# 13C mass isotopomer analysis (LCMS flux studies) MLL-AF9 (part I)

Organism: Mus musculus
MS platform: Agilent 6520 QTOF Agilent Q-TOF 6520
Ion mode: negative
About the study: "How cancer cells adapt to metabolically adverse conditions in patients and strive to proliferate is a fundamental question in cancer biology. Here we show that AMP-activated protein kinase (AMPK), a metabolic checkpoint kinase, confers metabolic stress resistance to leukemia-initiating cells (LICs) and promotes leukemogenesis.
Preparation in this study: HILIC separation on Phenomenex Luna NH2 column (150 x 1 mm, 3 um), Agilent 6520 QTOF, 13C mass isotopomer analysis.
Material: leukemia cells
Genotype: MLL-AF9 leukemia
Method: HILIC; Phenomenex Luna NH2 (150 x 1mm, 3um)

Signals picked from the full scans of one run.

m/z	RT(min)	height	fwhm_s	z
317.058	15.34	4.8e3	7	-
132.029	15.34	2.5e3	8	-
231.084	15.34	1.6e3	9	-
186.976	15.34	1.3e3	11	-
316.053	15.36	4.6e3	11	-
173.007	15.36	3.0e3	10	-
202.942	15.36	2.6e3	10	-
388.129	15.36	1.8e3	8	-
281.025	15.36	1.4e3	11	-
442.132	15.38	4.3e3	11	-
348.086	15.38	3.9e3	12	-
519.109	15.38	3.9e3	13	1
223.027	15.38	3.6e3	10	-
318.074	15.38	3.0e3	8	-
345.089	15.38	2.8e3	10	-
197.807	15.38	2.6e3	111	-
329.086	15.38	1.5e3	8	-
210.930	15.38	1.5e3	7	-
443.129	15.39	5.4e3	12	1
208.933	15.39	3.5e3	11	-
295.090	15.39	2.3e3	7	-
220.028	15.39	2.0e3	13	-
635.245	15.39	1.8e3	22	-
304.064	15.39	1.5e3	5	-
347.088	15.39	1.4e3	11	-
331.104	15.39	1.3e3	9	-
330.917	15.41	4.0e3	13	-
917.826	15.41	2.3e3	8	3
142.050	15.41	2.1e3	12	-
487.277	15.41	2.0e3	8	-
187.061	15.41	1.8e3	9	-
383.081	15.41	1.5e3	6	-
248.040	15.41	1.4e3	7	-
288.065	15.41	1.4e3	11	-
253.037	15.43	4.6e3	9	-
679.996	15.43	4.2e3	10	1
143.064	15.43	2.2e3	10	-
454.111	15.43	1.6e3	13	-
266.998	15.43	1.2e3	7	-
563.068	15.44	5.5e3	9	1
302.532	15.44	5.3e3	8	1
625.048	15.44	3.2e3	7	2
644.026	15.44	2.4e3	8	-
163.025	15.44	2.1e3	5	-
710.048	15.46	4.0e3	8	-
494.044	15.46	2.5e3	9	-
362.005	15.46	1.5e3	10	-
195.008	15.48	5.3e3	6	-
305.045	15.48	2.5e3	14	-
614.113	15.48	1.9e3	6	-
146.044	15.48	1.5e3	16	-
384.988	15.49	4.5e3	11	-
138.980	15.49	2.9e3	13	-
684.046	15.49	2.7e3	9	-
157.049	15.49	1.6e3	8	-
272.966	15.49	1.5e3	12	-
618.082	15.49	1.2e3	8	1
231.016	15.51	5.7e3	9	-
589.036	15.51	4.1e3	7	1
310.983	15.51	2.6e3	6	-
232.021	15.51	2.5e3	9	-
403.010	15.51	2.2e3	7	-
402.029	15.51	1.4e3	8	-
917.921	15.51	1.4e3	9	1
587.028	15.53	4.5e3	7	-
323.029	15.53	4.2e3	8	-
250.988	15.53	2.5e3	7	-
215.032	15.53	2.4e3	10	-
172.068	15.53	1.7e3	7	-
638.972	15.53	1.3e3	9	-
212.961	15.54	4.8e3	8	-
343.018	15.54	4.0e3	8	-
327.982	15.54	3.7e3	6	-
252.913	15.54	2.9e3	6	-
156.927	15.54	2.6e3	6	-
302.052	15.54	2.5e3	8	-
78.959	15.54	2.4e3	11	-
349.055	15.54	1.9e3	7	-
640.976	15.54	1.5e3	10	-
671.026	15.54	1.2e3	7	-
265.080	15.54	1.2e3	8	-
386.998	15.56	3.3e3	6	-
250.990	15.56	2.0e3	9	-
176.931	15.56	2.0e3	6	-
214.967	15.56	1.8e3	6	-
524.051	15.56	1.6e3	8	1
398.016	15.56	1.2e3	5	-
358.996	15.58	4.9e3	6	1
356.989	15.58	4.9e3	6	1
319.040	15.58	4.4e3	9	-
664.118	15.58	4.1e3	9	1
192.958	15.58	2.0e3	30	-
170.886	15.58	1.7e3	7	-
336.994	15.58	1.4e3	13	-
210.998	15.59	3.0e3	8	-
404.042	15.59	2.8e3	7	-
321.048	15.59	2.6e3	6	-
401.024	15.59	2.4e3	10	-
304.061	15.59	2.0e3	19	-
306.992	15.59	1.8e3	9	-
292.042	15.59	1.7e3	8	-
433.043	15.59	1.6e3	6	-
431.030	15.59	1.6e3	12	-
243.026	15.59	1.4e3	5	-
286.967	15.59	1.2e3	10	-
198.954	15.61	5.4e3	8	-
287.953	15.61	4.9e3	8	-
286.970	15.61	1.7e3	9	-
336.999	15.61	1.7e3	7	-
292.046	15.61	1.5e3	8	-
197.957	15.61	1.5e3	7	-
293.046	15.61	1.4e3	6	-
168.990	15.63	2.5e3	12	-
188.962	15.63	2.1e3	6	-
320.985	15.63	1.3e3	12	-
262.032	15.64	3.2e3	11	-
198.998	15.64	2.7e3	11	-
339.009	15.64	1.7e3	12	-
635.251	15.64	1.6e3	9	-
481.048	15.64	1.4e3	7	-
248.037	15.64	1.2e3	7	-
675.318	15.66	4.7e3	7	2
318.986	15.66	3.8e3	9	-
316.979	15.66	1.7e3	13	-
134.864	15.66	1.6e3	17	-
308.075	15.68	2.9e3	43	-
157.122	15.68	2.7e3	91	-
205.035	15.68	1.3e3	12	-
519.111	15.69	3.5e3	9	-
515.275	15.69	1.7e3	13	-
327.029	15.69	1.6e3	6	-
782.040	15.69	1.3e3	8	3
472.248	15.69	1.2e3	12	-
275.089	15.71	4.5e3	8	-
380.001	15.71	3.0e3	8	-
400.023	15.71	2.7e3	10	-
296.056	15.71	2.3e3	7	-
338.064	15.71	1.7e3	10	-
354.048	15.71	1.7e3	11	-
329.088	15.71	1.6e3	12	-
381.998	15.71	1.5e3	6	-
748.363	15.71	1.5e3	9	3
297.055	15.71	1.4e3	7	-
380.904	15.71	1.3e3	21	-
298.062	15.71	1.2e3	7	-
521.109	15.73	2.4e3	8	1
295.053	15.73	1.9e3	7	-
294.051	15.73	1.6e3	10	-
711.317	15.73	1.6e3	8	-
1079.530	15.74	4.7e3	11	2
719.683	15.74	4.4e3	11	3
241.056	15.74	2.0e3	8	-
294.049	15.74	2.0e3	6	-
200.986	15.74	1.8e3	5	-
331.919	15.74	1.7e3	33	-
248.041	15.74	1.6e3	9	-
409.075	15.74	1.5e3	9	-
317.093	15.74	1.3e3	5	-
719.351	15.76	4.3e3	9	3
121.029	15.78	4.4e3	10	-
165.020	15.78	2.5e3	12	-
327.038	15.79	3.6e3	12	-
382.988	15.79	3.5e3	9	-
280.023	15.79	2.3e3	10	-
330.067	15.79	1.7e3	4	-
326.037	15.81	4.8e3	8	-
380.987	15.81	4.5e3	9	-
211.000	15.81	4.3e3	10	-
382.993	15.81	3.3e3	9	-
647.064	15.81	3.1e3	6	1
670.220	15.81	2.2e3	29	-
478.981	15.81	1.9e3	8	-
692.076	15.81	1.8e3	7	-
426.031	15.81	1.2e3	6	-
493.027	15.83	1.5e3	6	-
518.063	15.83	1.5e3	8	-
609.768	15.84	3.4e3	10	2
516.054	15.84	2.4e3	7	-
405.013	15.84	2.3e3	11	-
324.946	15.84	1.4e3	9	-
150.979	15.84	1.3e3	9	-
457.951	15.84	1.3e3	10	-
134.046	15.86	3.4e3	10	-
419.985	15.86	3.3e3	10	-
112.937	15.86	3.1e3	9	-
715.102	15.86	3.0e3	6	1
502.011	15.86	2.5e3	7	1
261.055	15.86	2.3e3	7	-
455.954	15.86	2.1e3	11	-
450.029	15.86	1.7e3	9	1
653.140	15.86	1.7e3	10	1
243.062	15.86	1.4e3	7	-
408.022	15.86	1.3e3	7	-
421.985	15.86	1.2e3	9	-
350.070	15.88	4.8e3	10	-
509.125	15.88	3.8e3	4	2
509.122	15.91	3.7e3	9	1
210.931	15.91	1.9e3	22	-
171.001	15.91	1.3e3	13	-
423.028	15.91	1.3e3	13	-
285.098	15.91	1.3e3	35	-
132.867	15.93	1.7e3	65	-
486.249	15.93	1.6e3	78	-
134.864	15.94	1.7e3	22	-
171.138	15.96	1.3e3	54	-
601.321	15.98	4.4e3	8	1
948.399	15.98	3.3e3	8	1
668.789	15.98	3.1e3	8	2
388.130	15.98	2.2e3	20	-
210.934	15.98	1.9e3	7	-
345.088	15.99	3.4e3	21	-
470.254	15.99	3.0e3	42	1
336.897	15.99	2.0e3	26	-
672.226	15.99	1.5e3	5	-
318.079	15.99	1.4e3	26	-
488.266	15.99	1.4e3	41	-
460.226	15.99	1.2e3	30	-
332.916	16.01	4.4e3	28	-
587.305	16.01	2.1e3	9	1
513.292	16.01	1.9e3	27	-
317.097	16.01	1.6e3	26	-
415.176	16.01	1.3e3	19	-
573.295	16.01	1.3e3	10	1
331.100	16.03	2.3e3	9	-
207.068	16.03	1.9e3	30	-
120.013	16.03	1.5e3	13	-
407.580	16.03	1.3e3	5	-
519.108	16.04	4.6e3	22	1
329.092	16.04	1.8e3	25	-
272.020	16.04	1.6e3	7	-
214.914	16.04	1.3e3	31	-
311.911	16.04	1.3e3	23	-
276.048	16.04	1.2e3	22	-
545.279	16.04	1.2e3	11	-
134.890	16.06	2.9e3	10	-
331.917	16.06	2.7e3	24	-
85.029	16.06	2.4e3	7	-
274.055	16.06	2.3e3	5	-
503.268	16.06	2.1e3	29	-
261.056	16.06	2.1e3	14	-
489.270	16.06	1.7e3	38	-
444.233	16.06	1.3e3	44	-
810.735	16.08	5.0e3	10	3
122.905	16.08	2.9e3	11	-
314.903	16.08	2.5e3	14	-
195.032	16.08	1.8e3	38	-
136.935	16.08	1.7e3	57	-
502.250	16.08	1.4e3	27	-
422.165	16.08	1.3e3	8	-
270.938	16.08	1.2e3	20	-
208.933	16.09	5.1e3	42	-
487.280	16.09	2.9e3	93	-
314.905	16.09	2.4e3	18	-
329.922	16.09	2.2e3	25	-
501.262	16.09	2.1e3	15	-
845.360	16.09	1.8e3	9	1
472.246	16.09	1.7e3	33	-
389.119	16.09	1.7e3	22	-
140.916	16.11	2.0e3	11	-
329.089	16.11	1.6e3	23	-
816.381	16.11	1.5e3	8	-
818.385	16.11	1.4e3	9	-
1015.436	16.11	1.3e3	8	1
607.798	16.11	1.2e3	11	2
443.130	16.13	5.4e3	39	-
380.904	16.13	1.8e3	19	-
507.209	16.13	1.4e3	10	-
260.918	16.14	3.8e3	20	-
283.263	16.14	2.4e3	129	-
515.281	16.14	1.8e3	30	-
517.261	16.14	1.7e3	18	1
531.268	16.14	1.2e3	9	-
249.032	16.16	4.8e3	37	-
304.061	16.16	2.5e3	15	-
177.028	16.16	1.3e3	31	-
259.920	16.18	5.6e3	24	-
312.907	16.18	5.1e3	21	-
276.930	16.18	3.9e3	24	1
529.287	16.18	1.6e3	27	-
399.052	16.18	1.4e3	24	-
330.080	16.18	1.4e3	14	-
274.052	16.19	2.2e3	9	-
288.066	16.19	1.7e3	25	-
554.123	16.19	1.5e3	10	-
208.935	16.21	4.9e3	8	-
649.095	16.21	4.4e3	9	1
272.090	16.21	4.2e3	13	-
475.192	16.21	1.3e3	6	-
633.126	16.23	5.4e3	10	1
444.234	16.23	1.3e3	9	-
119.034	16.24	2.3e3	46	-
635.247	16.24	1.8e3	52	-
266.034	16.24	1.4e3	7	-
560.261	16.24	1.4e3	8	-
1157.480	16.26	3.1e3	5	1
578.235	16.26	2.5e3	8	2
421.101	16.26	1.5e3	6	-
266.031	16.26	1.5e3	6	-
323.033	16.26	1.3e3	18	-
324.943	16.28	2.8e3	7	-
291.081	16.28	2.5e3	12	-
288.946	16.28	1.6e3	7	-
206.870	16.29	1.4e3	12	-
154.940	16.31	4.4e3	9	-
168.989	16.31	3.4e3	18	-
559.067	16.31	2.1e3	22	-
170.998	16.31	2.1e3	18	-
246.967	16.31	1.5e3	12	-
228.956	16.31	1.3e3	9	-
291.029	16.33	1.9e3	16	-
250.859	16.33	1.9e3	17	-
386.901	16.33	1.6e3	13	-
311.167	16.33	1.2e3	19	-
263.005	16.34	5.7e3	11	1
392.857	16.34	3.4e3	10	-
390.867	16.34	3.4e3	11	1
175.945	16.34	2.6e3	14	-
336.890	16.34	2.3e3	17	-
316.878	16.34	2.1e3	10	-
512.791	16.34	1.5e3	10	-
714.212	16.34	1.4e3	25	1
158.925	16.34	1.2e3	17	-
294.879	16.36	5.7e3	12	-
454.812	16.36	2.0e3	11	-
332.909	16.36	2.0e3	12	-
297.867	16.36	2.0e3	7	-
450.831	16.36	1.3e3	17	-
253.920	16.36	1.3e3	14	-
278.918	16.36	1.3e3	10	-
434.814	16.38	5.5e3	9	1
394.847	16.38	4.5e3	11	1
356.841	16.38	4.5e3	10	-
198.918	16.38	4.1e3	16	-
338.887	16.38	2.8e3	29	1
315.881	16.38	2.3e3	10	-
514.782	16.38	1.7e3	7	1
237.902	16.38	1.6e3	7	-
670.227	16.38	1.6e3	15	-
278.858	16.38	1.5e3	12	-
408.881	16.38	1.4e3	10	-
298.868	16.38	1.3e3	7	-
428.853	16.38	1.3e3	11	-
334.878	16.39	5.7e3	11	-
372.856	16.39	3.3e3	9	-
454.817	16.39	2.2e3	9	-
78.958	16.39	2.2e3	17	-
234.007	16.39	2.1e3	6	-
268.870	16.39	1.3e3	13	-
190.016	16.39	1.2e3	7	-
194.904	16.41	5.3e3	22	1
207.066	16.41	1.9e3	11	-
705.987	16.41	1.6e3	5	-
428.847	16.41	1.4e3	10	-
176.894	16.41	1.4e3	14	-
112.039	16.43	1.2e3	10	-
135.893	16.44	3.1e3	14	-
132.897	16.44	1.5e3	15	-
832.070	16.48	2.0e3	7	3
678.236	16.48	1.5e3	21	-
826.070	16.49	4.4e3	7	2
826.403	16.49	3.1e3	7	-
991.087	16.49	2.7e3	11	-
160.839	16.49	2.2e3	9	-
291.032	16.49	1.8e3	7	-
992.087	16.51	4.9e3	12	-
825.906	16.51	2.9e3	8	3
291.077	16.51	2.2e3	15	-
832.233	16.51	1.8e3	9	-
170.896	16.51	1.8e3	19	-
995.887	16.51	1.6e3	6	-
995.688	16.51	1.4e3	8	-
996.287	16.51	1.4e3	7	-
157.123	16.54	2.1e3	16	-
272.094	16.54	1.5e3	6	-
78.960	16.56	1.4e3	6	-
519.115	16.56	1.3e3	8	-
331.912	16.58	1.6e3	16	-
374.153	16.59	3.1e3	13	-
318.094	16.59	2.8e3	14	-
243.062	16.61	4.5e3	8	-
346.122	16.61	3.2e3	9	-
136.933	16.61	1.9e3	43	-
617.241	16.61	1.8e3	18	-
360.139	16.63	5.4e3	11	-
113.035	16.63	2.5e3	9	-
170.898	16.63	1.6e3	21	-
263.004	16.64	1.9e3	13	-
300.037	16.64	1.5e3	12	-
115.003	16.66	1.5e3	16	-
132.030	16.68	3.4e3	10	-
380.047	16.68	1.5e3	11	-
185.058	16.68	1.4e3	10	-
205.035	16.69	3.0e3	8	-
347.103	16.69	1.4e3	8	-
336.897	16.71	2.0e3	26	-
285.083	16.71	1.9e3	7	-
282.030	16.71	1.4e3	5	-
440.026	16.73	4.1e3	9	1
286.910	16.73	2.2e3	25	-
420.008	16.73	2.1e3	9	-
